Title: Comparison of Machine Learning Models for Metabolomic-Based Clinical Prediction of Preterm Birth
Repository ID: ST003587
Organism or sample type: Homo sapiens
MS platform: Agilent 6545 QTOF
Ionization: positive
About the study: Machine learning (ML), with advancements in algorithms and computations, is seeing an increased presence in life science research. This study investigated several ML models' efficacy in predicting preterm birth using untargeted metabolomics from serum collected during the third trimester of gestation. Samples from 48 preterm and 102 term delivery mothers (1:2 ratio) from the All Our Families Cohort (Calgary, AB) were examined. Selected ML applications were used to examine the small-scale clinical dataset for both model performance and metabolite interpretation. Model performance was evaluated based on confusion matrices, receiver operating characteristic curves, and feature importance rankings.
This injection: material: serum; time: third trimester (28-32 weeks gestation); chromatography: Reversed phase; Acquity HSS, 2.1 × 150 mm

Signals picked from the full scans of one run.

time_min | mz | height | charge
12.44 | 100.956 | 8.5e2 | -
12.44 | 115.964 | 6.3e2 | -
12.45 | 184.985 | 4.9e3 | 1
12.45 | 143.959 | 2.3e3 | -
12.45 | 637.303 | 1.3e3 | 1
12.46 | 654.330 | 7.5e2 | 1
12.48 | 548.393 | 1.8e3 | 1
12.48 | 451.301 | 9.1e2 | -
12.48 | 341.159 | 7.0e2 | -
12.48 | 525.317 | 4.5e3 | 1
12.48 | 568.564 | 6.7e2 | 1
12.49 | 507.364 | 1.8e3 | 1
12.49 | 343.221 | 1.2e3 | 1
12.49 | 437.192 | 1.2e3 | -
12.49 | 581.377 | 1.1e3 | 1
12.49 | 707.374 | 8.8e2 | 1
12.49 | 529.346 | 1.0e3 | -
12.50 | 515.368 | 2.6e3 | -
12.50 | 461.322 | 2.4e3 | 1
12.50 | 338.169 | 2.4e3 | -
12.50 | 491.368 | 1.8e3 | 1
12.50 | 405.153 | 1.5e3 | 1
12.50 | 539.367 | 1.5e3 | 1
12.50 | 90.976 | 1.4e3 | -
12.50 | 517.384 | 1.3e3 | -
12.50 | 633.467 | 1.3e3 | 1
12.50 | 325.210 | 1.2e3 | -
12.50 | 393.197 | 8.6e2 | -
12.50 | 577.405 | 8.0e2 | -
12.50 | 303.228 | 7.0e2 | -
12.50 | 353.265 | 6.9e2 | -
12.50 | 497.320 | 6.8e2 | -
12.50 | 467.308 | 6.6e2 | -
12.50 | 555.362 | 6.5e2 | -
12.50 | 501.352 | 6.1e2 | -
12.50 | 339.162 | 4.9e3 | 1
12.50 | 511.335 | 2.7e3 | 1
12.50 | 533.378 | 1.6e3 | 1
12.50 | 475.337 | 1.4e3 | 1
12.50 | 281.247 | 1.3e3 | -
12.50 | 507.303 | 1.2e3 | 1
12.50 | 579.360 | 8.9e2 | 1
12.50 | 537.350 | 7.8e2 | -
12.50 | 441.295 | 6.7e2 | -
12.50 | 543.399 | 6.1e2 | -
12.51 | 303.153 | 1.5e3 | -
12.51 | 563.424 | 9.9e2 | 1
12.51 | 425.135 | 8.5e2 | -
12.51 | 483.303 | 7.9e2 | -
12.51 | 263.236 | 6.4e2 | -
12.51 | 585.409 | 6.2e2 | -
12.52 | 140.068 | 1.8e3 | -
12.52 | 541.384 | 1.7e3 | 1
12.52 | 226.951 | 1.5e3 | -
12.52 | 499.336 | 7.5e2 | -
12.52 | 516.371 | 6.8e2 | -
12.52 | 561.411 | 4.8e3 | 1
12.53 | 635.484 | 2.0e3 | 1
12.53 | 583.392 | 1.3e3 | 1
12.53 | 553.344 | 1.3e3 | 1
12.53 | 640.343 | 9.4e2 | -
12.54 | 532.455 | 6.1e2 | -
12.55 | 577.369 | 1.4e3 | 1
12.56 | 524.602 | 6.4e2 | -
12.56 | 486.413 | 6.0e2 | -
12.57 | 381.203 | 9.0e2 | -
12.58 | 510.413 | 1.1e3 | -
12.58 | 477.353 | 2.3e3 | 1
12.59 | 500.428 | 6.7e2 | -
12.60 | 512.429 | 7.8e2 | -
12.61 | 447.344 | 7.5e2 | -
12.61 | 376.317 | 6.2e2 | -
12.63 | 99.968 | 1.2e3 | -
12.63 | 145.954 | 9.1e2 | -
12.63 | 140.995 | 8.5e2 | -
12.63 | 535.395 | 3.1e3 | 1
12.63 | 558.471 | 7.4e2 | -
12.64 | 98.961 | 2.1e3 | -
12.64 | 184.985 | 4.8e3 | 1
12.65 | 143.959 | 2.0e3 | -
12.67 | 139.987 | 7.3e2 | -
12.67 | 243.884 | 7.3e2 | -
12.69 | 457.290 | 8.5e2 | -
12.70 | 366.191 | 8.2e2 | -
12.74 | 487.338 | 2.2e3 | 1
12.74 | 510.413 | 6.1e2 | -
12.75 | 363.182 | 4.3e3 | 1
12.75 | 561.410 | 3.6e3 | 1
12.75 | 541.384 | 1.0e3 | 1
12.76 | 574.408 | 1.1e3 | 1
12.76 | 677.478 | 8.1e2 | 1
12.77 | 409.327 | 1.2e3 | 1
12.78 | 491.309 | 1.0e3 | 1
12.79 | 535.323 | 9.6e2 | -
12.79 | 558.397 | 9.5e2 | -
12.79 | 628.498 | 6.7e2 | -
12.80 | 633.454 | 1.0e3 | 1
12.82 | 589.427 | 1.2e3 | 1
12.82 | 584.481 | 8.7e2 | -
12.85 | 545.401 | 1.5e3 | 1
12.85 | 502.387 | 4.8e3 | 1
12.85 | 479.311 | 1.2e3 | -
12.86 | 540.445 | 6.6e2 | -
12.87 | 501.375 | 1.9e3 | -
12.88 | 457.348 | 2.0e3 | 1
12.89 | 463.337 | 6.5e2 | -
12.89 | 551.630 | 3.6e3 | -
12.89 | 436.398 | 7.6e2 | -
12.90 | 469.387 | 4.2e3 | 1
12.90 | 413.322 | 1.5e3 | -
12.90 | 369.296 | 7.6e2 | -
12.91 | 521.418 | 2.3e3 | 1
12.95 | 584.486 | 3.0e3 | 1
12.95 | 582.205 | 6.9e2 | -
12.96 | 614.456 | 7.4e2 | -
12.97 | 613.366 | 9.9e2 | 1
12.97 | 519.400 | 7.7e2 | -
12.97 | 631.451 | 6.3e2 | -
12.97 | 541.384 | 4.2e3 | 1
12.97 | 605.376 | 1.9e3 | 1
12.98 | 543.399 | 1.8e3 | 1
12.98 | 581.376 | 7.6e2 | -
12.98 | 539.428 | 6.5e2 | -
12.99 | 489.353 | 5.0e3 | 1
12.99 | 559.394 | 2.9e3 | 1
12.99 | 511.335 | 2.2e3 | 1
12.99 | 519.307 | 8.0e2 | -
12.99 | 226.951 | 2.9e3 | -
12.99 | 586.502 | 2.0e3 | -
12.99 | 537.350 | 1.8e3 | 1
12.99 | 140.068 | 1.4e3 | -
12.99 | 633.468 | 1.0e3 | 1
12.99 | 301.210 | 8.1e2 | -
12.99 | 635.483 | 8.1e2 | -
12.99 | 557.378 | 7.5e2 | -
13.00 | 158.963 | 2.1e3 | -
13.00 | 90.976 | 2.1e3 | -
13.00 | 565.381 | 8.5e2 | -
13.00 | 401.135 | 7.5e2 | -
13.00 | 579.401 | 6.4e2 | -
13.00 | 281.247 | 6.1e2 | -
13.00 | 675.377 | 1.0e3 | 1
13.00 | 491.308 | 8.3e2 | -
13.01 | 587.505 | 6.2e2 | -
13.01 | 449.140 | 6.5e2 | -
13.02 | 613.441 | 1.5e3 | -
13.02 | 469.325 | 9.0e2 | -
13.03 | 539.367 | 1.8e3 | 1
13.04 | 493.325 | 3.7e3 | 1
13.04 | 517.384 | 1.8e3 | 1
13.04 | 437.192 | 1.3e3 | -
13.04 | 515.306 | 1.0e3 | 1
13.04 | 535.395 | 9.5e2 | 1
13.05 | 107.966 | 8.7e2 | -
13.06 | 597.447 | 6.7e2 | -
13.06 | 619.428 | 6.3e2 | -
13.07 | 395.219 | 3.0e3 | 1
13.07 | 407.331 | 8.6e2 | -
13.08 | 186.980 | 6.1e2 | -
13.09 | 144.982 | 3.8e3 | -
13.09 | 406.328 | 3.1e3 | -
13.09 | 146.980 | 2.2e3 | -
13.09 | 103.955 | 1.1e3 | -
13.09 | 469.387 | 9.0e2 | -
13.10 | 514.444 | 1.9e3 | 1
13.10 | 184.985 | 1.4e3 | -
13.12 | 535.333 | 2.0e3 | 1
13.12 | 243.941 | 9.5e2 | -
13.13 | 489.353 | 2.9e3 | -
13.13 | 639.455 | 2.0e3 | 1
13.13 | 90.976 | 1.5e3 | -
13.13 | 511.335 | 9.0e2 | -
13.13 | 565.381 | 8.4e2 | -
13.13 | 407.168 | 7.2e2 | -
13.13 | 493.325 | 2.4e3 | 1
13.13 | 457.324 | 1.6e3 | 1
13.13 | 631.452 | 7.8e2 | 1
13.13 | 427.150 | 7.5e2 | -
13.13 | 567.398 | 7.4e2 | -
13.13 | 537.350 | 6.9e2 | -
13.13 | 327.225 | 6.9e2 | -
13.13 | 305.244 | 6.4e2 | -
13.13 | 569.415 | 6.3e2 | -
13.14 | 541.384 | 2.2e3 | 1
13.14 | 613.441 | 1.5e3 | 1
13.14 | 579.359 | 7.6e2 | -
13.15 | 615.458 | 4.8e3 | 1
13.15 | 557.378 | 3.4e3 | 1
13.15 | 543.400 | 1.7e3 | 1
13.15 | 589.442 | 4.6e3 | 1
13.15 | 517.347 | 1.5e3 | 1
13.15 | 611.424 | 1.4e3 | 1
13.15 | 545.415 | 1.0e3 | 1
13.15 | 559.394 | 9.2e2 | -
13.16 | 517.384 | 2.2e3 | 1
13.16 | 463.374 | 2.2e3 | 1
13.16 | 637.439 | 1.2e3 | -
13.16 | 607.390 | 4.5e3 | 1
13.16 | 633.467 | 9.8e2 | 1
13.16 | 558.470 | 7.9e2 | 1
13.16 | 463.337 | 6.8e2 | -
13.16 | 635.483 | 6.7e2 | -
13.17 | 539.366 | 1.3e3 | 1
13.18 | 495.339 | 1.0e3 | 1
13.18 | 423.343 | 7.6e2 | -
13.21 | 380.208 | 3.9e3 | 1
13.21 | 515.368 | 1.9e3 | 1
13.23 | 540.460 | 8.4e2 | 1
13.24 | 339.181 | 1.3e3 | 1
13.34 | 647.468 | 8.2e2 | -
13.36 | 409.234 | 8.8e2 | -
13.39 | 603.442 | 1.0e3 | -
13.40 | 559.416 | 1.0e3 | 1
13.44 | 515.390 | 1.3e3 | 1
13.45 | 471.363 | 1.4e3 | 1
13.45 | 383.312 | 6.7e2 | -
13.46 | 427.338 | 1.0e3 | -
13.48 | 460.268 | 1.2e3 | -
13.51 | 409.234 | 2.0e3 | 1
13.58 | 515.369 | 9.3e2 | 1
13.71 | 483.306 | 1.6e3 | 1
13.76 | 284.910 | 1.4e3 | -
13.78 | 365.135 | 1.1e3 | -
13.82 | 105.953 | 9.1e2 | -
13.86 | 245.879 | 7.3e2 | -
13.88 | 146.980 | 3.4e3 | -
14.04 | 243.884 | 2.1e3 | -
14.10 | 595.491 | 6.8e2 | 1
14.12 | 640.550 | 4.5e3 | 1
14.12 | 341.197 | 9.0e2 | -
14.12 | 639.455 | 1.7e3 | 1
14.12 | 541.382 | 1.2e3 | 1
14.12 | 382.223 | 1.1e3 | -
14.12 | 450.211 | 7.1e2 | -
14.22 | 441.403 | 7.2e2 | -
14.38 | 103.955 | 2.0e3 | -
14.44 | 413.265 | 7.1e2 | -
14.52 | 393.296 | 9.0e2 | -
14.55 | 124.087 | 1.0e3 | -
14.59 | 629.233 | 6.6e2 | -
14.60 | 299.138 | 2.1e3 | 1
14.60 | 641.188 | 1.3e3 | 1
14.60 | 284.114 | 8.4e2 | -
14.63 | 283.107 | 6.9e2 | -
14.63 | 581.236 | 6.1e2 | 1
14.64 | 584.261 | 5.0e3 | -
14.70 | 205.969 | 6.2e2 | -
14.70 | 286.906 | 1.3e3 | -
14.71 | 188.979 | 1.3e3 | -
14.71 | 285.911 | 6.3e2 | -
14.71 | 243.884 | 4.7e3 | -
14.71 | 113.947 | 7.6e2 | -
14.72 | 142.991 | 1.7e3 | -
14.72 | 112.018 | 7.6e2 | -
14.73 | 252.972 | 7.1e2 | -
14.74 | 145.954 | 4.8e3 | -
14.74 | 140.995 | 4.3e3 | -
14.74 | 85.941 | 3.0e3 | -
14.74 | 185.988 | 1.2e3 | -
14.74 | 57.934 | 7.7e2 | -
14.74 | 75.945 | 6.5e2 | -
14.74 | 139.987 | 4.4e3 | -
14.74 | 114.956 | 3.9e3 | -
14.74 | 126.967 | 2.5e3 | -
14.75 | 245.880 | 1.6e3 | -
14.75 | 138.980 | 9.9e2 | -
14.75 | 70.991 | 4.3e3 | -
14.75 | 284.910 | 3.1e3 | -
14.75 | 160.949 | 2.8e3 | -
14.75 | 141.983 | 1.7e3 | -
14.75 | 111.020 | 1.2e3 | -
14.75 | 128.963 | 1.1e3 | -
14.75 | 615.536 | 1.0e3 | -
14.75 | 70.495 | 6.2e2 | -
14.76 | 115.964 | 3.1e3 | -
14.76 | 101.964 | 2.1e3 | -
14.76 | 91.008 | 1.9e3 | -
14.76 | 92.503 | 1.2e3 | -
14.76 | 162.945 | 1.1e3 | -
14.76 | 71.990 | 6.8e2 | -
14.76 | 124.964 | 2.2e3 | -
14.76 | 87.936 | 1.2e3 | -
14.76 | 117.959 | 1.1e3 | -
14.76 | 92.005 | 9.5e2 | -
14.77 | 655.424 | 2.4e3 | -
14.77 | 116.952 | 1.5e3 | -
14.77 | 84.945 | 1.4e3 | -
14.77 | 78.999 | 8.8e2 | -
14.77 | 102.954 | 7.0e2 | -
14.77 | 125.972 | 6.9e2 | -
14.77 | 244.884 | 6.6e2 | -
14.82 | 595.491 | 7.3e2 | -
14.85 | 614.533 | 3.1e3 | -
14.85 | 656.425 | 8.5e2 | -
14.86 | 642.564 | 1.2e3 | -
14.86 | 263.236 | 1.1e3 | -
14.86 | 253.252 | 1.0e3 | -
14.87 | 317.267 | 4.3e3 | 1
14.87 | 299.257 | 2.6e3 | 1
14.87 | 597.506 | 1.3e3 | 1
14.98 | 651.422 | 9.1e2 | -
14.99 | 620.492 | 2.5e3 | -
